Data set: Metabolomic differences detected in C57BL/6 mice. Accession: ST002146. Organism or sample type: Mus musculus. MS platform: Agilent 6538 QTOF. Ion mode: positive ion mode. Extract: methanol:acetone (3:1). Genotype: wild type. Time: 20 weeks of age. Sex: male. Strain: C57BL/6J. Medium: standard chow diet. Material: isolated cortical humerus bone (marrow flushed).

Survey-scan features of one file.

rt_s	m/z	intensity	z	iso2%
248	457.967	2.4e4	-	-
249	673.330	4.4e5	1	14
249	340.176	3.7e4	2	-
252	201.928	6.0e4	-	-
254	187.955	1.5e4	-	-
256	288.174	1.5e4	-	-
258	185.958	1.2e5	-	-
258	348.923	4.0e4	1	25
258	495.920	3.3e4	1	32
258	642.918	2.6e4	1	37
258	936.902	1.4e4	1	48
259	332.953	7.2e4	1	-
259	420.012	3.6e4	-	-
259	441.988	2.3e4	-	-
259	604.959	1.4e4	1	25
260	169.983	2.1e5	-	-
260	463.970	4.3e4	1	-
260	626.942	3.6e4	1	30
260	120.097	2.5e4	-	-
260	773.934	2.4e4	1	29
260	610.971	2.0e4	1	21
260	789.911	1.9e4	1	43
260	920.929	1.4e4	1	42
262	479.950	5.8e4	-	-
262	316.980	5.5e4	-	-
263	701.385	1.2e5	1	8
264	717.353	2.2e5	1	16
264	362.189	8.2e4	1	-
264	362.685	2.7e4	2	-
264	370.175	2.3e4	2	-
273	103.952	6.7e4	1	54
278	384.196	5.2e4	2	-
278	400.174	2.4e4	2	-
279	761.388	1.1e5	1	18
279	392.186	5.1e4	2	-
279	745.408	4.0e4	1	12
281	136.110	4.5e4	-	-
281	167.152	2.9e4	-	-
282	176.035	3.8e4	-	-
282	188.065	2.1e4	-	-
282	294.221	1.4e4	1	-
284	132.075	2.3e5	1	-
284	192.010	5.3e4	1	9
284	218.170	1.5e4	-	-
285	120.078	2.8e5	1	-
285	103.053	5.4e4	-	-
285	192.121	2.6e4	-	-
285	207.982	2.5e4	-	-
285	229.149	2.0e4	-	-
285	166.083	2.0e4	-	-
285	748.516	1.4e4	1	-
285	107.045	1.3e4	-	-
285	114.062	1.3e4	-	-
286	165.050	2.3e4	-	-
286	332.198	1.7e4	1	-
288	792.543	4.4e4	1	17
288	814.527	2.5e4	1	25
288	830.495	2.3e4	1	26
288	242.012	1.5e4	-	-
288	790.527	1.5e4	1	-
288	119.048	1.4e4	-	-
289	764.510	2.4e4	1	28
289	793.542	1.9e4	1	-
289	786.494	1.6e4	1	-
290	102.127	3.4e5	1	-
290	176.159	1.2e5	1	-
290	348.007	1.5e4	-	-
292	392.199	2.3e4	1	12
293	805.411	5.3e4	-	-
293	414.195	3.7e4	2	-
294	422.189	5.1e4	2	-
294	136.110	4.4e4	-	-
294	112.895	3.1e4	-	-
296	122.095	2.1e5	-	-
296	122.923	4.7e4	-	-
296	274.870	2.1e4	-	-
296	114.891	1.5e4	-	-
300	104.104	3.3e6	1	-
300	139.121	3.5e4	1	-
300	206.170	2.8e4	-	-
300	250.196	2.7e4	-	-
300	204.118	1.9e4	-	-
300	141.134	1.5e4	-	-
301	162.109	3.2e5	1	1
301	192.010	9.0e4	1	7
301	188.065	7.4e4	-	-
301	200.064	4.5e4	1	7
301	267.107	2.6e4	1	11
301	146.056	2.0e4	-	-
301	222.164	1.9e4	-	-
303	192.121	1.2e5	-	-
303	345.061	3.0e4	1	12
303	294.221	2.9e4	-	-
303	231.164	2.1e4	-	-
303	329.087	1.6e4	1	-
304	170.028	2.3e5	1	7
304	176.035	5.2e4	-	-
304	184.089	4.1e4	-	-
304	323.077	3.8e4	-	-
304	454.150	2.3e4	1	-
304	716.283	1.4e4	1	-
305	154.056	3.8e5	1	-
305	136.045	2.3e5	-	-
305	263.143	1.8e5	-	-
305	285.124	1.8e5	1	-
305	114.062	1.4e5	-	-
305	416.193	6.9e4	1	-
305	678.330	5.1e4	1	6
305	825.371	5.0e4	1	13
305	307.108	5.0e4	1	-
305	809.393	4.5e4	1	-
305	438.173	3.7e4	1	-
305	432.166	3.6e4	-	-
305	547.263	3.4e4	1	-
305	115.048	3.2e4	-	-
305	694.301	2.8e4	1	12
305	525.277	2.8e4	1	-
305	264.143	2.5e4	1	-
305	301.097	2.3e4	-	-
305	563.234	1.8e4	-	-
305	700.307	1.7e4	-	-
305	251.132	1.5e4	1	-
305	569.242	1.5e4	-	-
307	120.078	8.6e5	1	-
307	166.083	4.7e4	-	-
307	107.045	3.9e4	-	-
307	332.198	3.0e4	1	-
307	131.046	2.0e4	-	-
308	132.075	5.2e6	1	-
308	103.053	1.5e5	-	-
308	208.112	4.6e4	1	-
308	266.193	4.1e4	-	-
308	849.434	3.0e4	1	20
308	288.174	1.9e4	-	-
308	105.043	1.5e4	-	-
309	203.135	8.7e4	-	-
309	833.464	1.5e4	-	-
311	136.074	2.3e5	-	-
311	176.159	2.1e5	1	-
311	123.042	1.2e5	-	-
311	165.050	8.7e4	-	-
311	310.218	6.4e4	-	-
311	119.048	5.5e4	-	-
311	241.152	4.7e4	-	-
311	118.082	3.5e4	-	-
311	182.075	3.3e4	1	-
311	147.041	3.2e4	-	-
312	354.244	6.0e4	1	-
312	291.151	1.7e4	1	-
312	213.119	1.3e4	-	-
314	148.038	1.7e5	1	-
314	172.130	4.4e4	-	-
314	204.093	3.2e4	-	-
314	398.270	2.8e4	1	-
315	192.020	3.6e4	-	-
315	836.529	2.9e4	1	-
315	214.003	2.4e4	-	-
315	143.078	1.7e4	-	-
315	229.976	1.6e4	-	-
316	100.109	1.3e5	1	-
316	102.053	1.2e5	-	-
316	365.293	1.1e5	1	4
316	130.048	6.4e4	-	-
316	288.068	4.6e4	1	-
316	317.153	3.5e4	1	-
316	485.351	2.1e4	-	-
316	442.295	1.9e4	1	-
316	174.143	1.7e4	-	-
316	310.052	1.5e4	-	-
316	270.060	1.3e4	-	-
318	229.149	5.6e5	-	-
318	230.155	6.7e4	-	-
318	220.090	3.8e4	1	-
318	142.082	2.3e4	-	-
318	188.069	1.7e4	-	-
319	288.197	2.1e4	1	-
319	126.019	1.6e4	-	-
320	563.251	1.8e4	1	21
320	547.279	1.8e4	1	-
320	348.007	1.5e4	-	-
322	357.209	1.5e5	1	4
322	274.185	2.0e4	-	-
323	144.045	2.9e4	1	-
323	458.228	2.2e4	2	-
323	877.485	1.8e4	1	18
324	450.237	3.4e4	2	-
327	116.069	5.2e5	1	-
327	296.044	3.4e4	1	46
327	582.344	1.6e4	1	-
328	590.285	3.3e4	1	-
328	606.260	2.0e4	1	-
330	207.010	1.8e4	-	-
330	299.121	1.5e4	-	-
331	357.241	2.7e4	-	-
331	397.250	1.9e4	1	-
333	194.112	1.9e4	1	-
334	464.308	1.3e4	1	-
337	438.289	3.0e4	1	-
337	169.055	2.0e4	-	-
337	385.267	1.8e4	1	14
